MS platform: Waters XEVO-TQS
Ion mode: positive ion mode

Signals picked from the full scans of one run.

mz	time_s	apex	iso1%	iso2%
452.054	388	1.3e8	43	-
452.117	388	1.3e8	38	-
413.862	388	1.3e8	-	-
413.799	388	1.3e8	-	-
413.736	388	1.3e8	-	-
413.673	388	1.3e8	-	-
413.610	388	1.3e8	-	-
451.928	388	1.3e8	79	-
451.991	388	1.3e8	62	-
413.925	388	1.3e8	-	-
413.988	388	1.3e8	-	-
414.051	388	1.3e8	-	-
414.555	388	1.3e8	74	-
414.618	388	1.3e8	72	-
414.114	388	1.3e8	-	-
414.177	388	1.3e8	-	-
414.240	388	1.3e8	84	-
414.303	388	1.3e8	76	-
414.366	388	1.3e8	73	-
414.492	388	1.3e8	70	-
414.429	388	1.3e8	70	-
451.802	388	1.3e8	29	-
451.865	388	1.3e8	26	-
452.306	388	1.3e8	29	-
451.739	388	1.3e8	29	-
452.369	388	1.3e8	21	-
451.676	388	1.3e8	32	-
414.681	388	1.3e8	76	-
451.613	388	1.3e8	41	-
114.218	388	1.1e8	-	-
114.092	388	1.1e8	-	-
114.155	388	1.1e8	-	-
114.029	388	1.1e8	-	-
113.966	388	1.0e8	-	-
113.903	388	1.0e8	-	-
114.281	388	1.0e8	-	-
113.840	388	1.0e8	-	-
451.550	388	9.9e7	-	-
415.249	388	9.8e7	26	-
415.312	388	9.7e7	-	-
